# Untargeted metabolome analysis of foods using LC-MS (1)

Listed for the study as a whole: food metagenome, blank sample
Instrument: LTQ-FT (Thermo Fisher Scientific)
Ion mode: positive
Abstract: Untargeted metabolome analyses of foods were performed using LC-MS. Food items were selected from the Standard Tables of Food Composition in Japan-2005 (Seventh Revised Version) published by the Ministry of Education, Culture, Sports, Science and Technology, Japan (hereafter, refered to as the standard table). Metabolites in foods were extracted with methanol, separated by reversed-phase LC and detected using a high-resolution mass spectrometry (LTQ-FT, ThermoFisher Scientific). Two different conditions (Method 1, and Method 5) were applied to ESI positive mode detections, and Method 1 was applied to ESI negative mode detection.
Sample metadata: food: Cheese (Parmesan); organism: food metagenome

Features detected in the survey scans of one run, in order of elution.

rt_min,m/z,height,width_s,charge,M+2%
54.66,729.159,1.1e5,20,-,-
54.66,967.422,8.9e4,64,-,-
54.66,1241.348,8.8e4,25,-,-
54.66,741.635,7.2e4,20,-,-
54.66,511.314,5.6e4,20,-,-
54.74,911.825,9.0e5,20,3,-
54.74,1002.563,4.5e5,19,-,-
54.74,1002.314,4.1e5,43,2,-
54.74,953.477,2.8e5,20,-,-
54.82,232.154,7.9e5,34,1,-
54.82,1336.415,6.2e5,24,-,-
54.82,1367.237,5.5e5,19,2,-
54.82,1046.075,5.2e5,19,-,-
54.82,1045.822,4.2e5,19,2,-
54.82,1046.578,2.9e5,19,-,-
54.82,1221.597,1.8e5,19,-,-
54.82,789.201,8.2e4,34,-,-
54.90,1059.589,5.2e4,35,-,-
54.98,562.950,1.4e5,103,-,-
54.98,394.601,9.5e4,29,-,-
54.98,1003.572,3.3e4,34,-,-
55.06,1349.712,4.3e5,20,-,-
55.06,910.787,3.9e5,20,3,-
55.06,683.845,2.9e5,15,-,-
55.06,1350.215,2.8e5,15,-,-
55.06,905.464,2.3e5,20,-,-
55.06,613.816,1.6e5,29,-,-
55.06,964.828,1.5e5,60,-,-
55.06,900.143,1.4e5,25,3,-
55.06,1122.323,1.1e5,44,-,-
55.06,517.714,1.0e5,65,-,-
55.06,920.710,7.7e4,34,-,-
55.06,481.132,6.1e4,20,-,-
55.06,483.721,5.8e4,44,-,-
55.14,683.092,3.8e5,25,2,-
55.14,750.202,1.0e5,88,-,-
55.14,959.666,9.8e4,45,-,-
55.14,673.218,6.2e4,77,-,-
55.22,1285.691,2.9e5,21,1,-
55.22,1302.712,2.8e5,21,-,-
55.31,1308.672,2.3e5,21,-,-
55.31,651.859,1.9e5,21,2,-
55.40,1125.632,1.1e5,21,-,-
55.40,672.307,7.3e4,19,-,-
55.48,723.101,5.4e4,47,-,-
55.48,280.154,5.2e4,19,-,-
55.48,784.105,3.1e4,28,-,-
55.57,804.458,2.5e5,23,2,-
55.57,1214.153,2.1e5,21,2,-
55.57,809.775,1.9e5,21,3,-
55.57,628.842,6.0e4,17,-,-
55.57,1122.175,3.9e4,26,-,-
55.62,429.203,3.0e4,22,-,-
55.62,722.819,2.2e4,28,-,-
55.68,1121.619,4.4e4,26,-,-
55.68,927.149,2.8e4,27,-,-
55.75,840.958,4.4e5,17,2,-
55.75,859.404,8.9e4,14,2,-
55.75,898.494,7.9e4,17,-,-
55.75,843.930,6.8e4,13,2,-
55.75,843.442,5.9e4,30,-,-
55.75,849.470,4.6e4,17,-,-
55.75,722.961,3.1e4,69,-,-
55.75,518.834,2.6e4,20,-,-
55.80,843.097,5.5e4,53,-,-
55.80,977.286,4.0e4,19,-,-
55.80,301.249,3.4e4,12,-,-
55.80,1071.610,3.3e4,25,-,-
55.85,1302.710,1.3e5,16,-,-
55.85,793.412,3.3e4,12,-,-
55.85,248.092,3.2e4,27,-,-
55.85,843.293,2.0e4,28,-,-
55.95,970.501,8.0e4,14,2,-
55.95,454.255,3.3e4,27,-,-
55.95,613.688,1.7e4,63,-,-
56.02,351.192,4.5e5,30,1,-
56.02,787.407,2.8e5,17,2,-
56.02,723.358,2.6e5,21,1,-
56.02,466.255,9.5e4,34,1,-
56.02,718.403,4.5e4,21,-,-
56.02,482.286,4.0e4,31,-,-
56.02,916.493,3.8e4,19,-,-
56.02,759.325,3.5e4,23,-,-
56.02,516.276,2.1e4,14,-,-
56.07,897.493,5.9e4,24,-,-
56.07,373.174,4.2e4,27,-,-
56.07,675.751,2.5e4,48,-,-
56.13,1105.598,4.0e4,21,1,-
56.13,321.181,3.8e4,24,-,-
56.13,483.070,1.8e4,43,-,-
56.20,298.111,7.2e5,37,1,-
56.20,890.878,6.1e4,14,-,-
56.20,845.092,2.1e4,30,-,-
56.25,871.928,2.1e5,18,2,-
56.25,1092.097,4.2e4,18,-,-
56.31,390.202,9.3e4,24,-,-
56.31,416.276,3.6e4,16,-,-
56.31,939.786,3.2e4,30,-,-
56.38,1010.568,2.7e5,19,1,25
56.38,1008.536,2.3e5,20,2,-
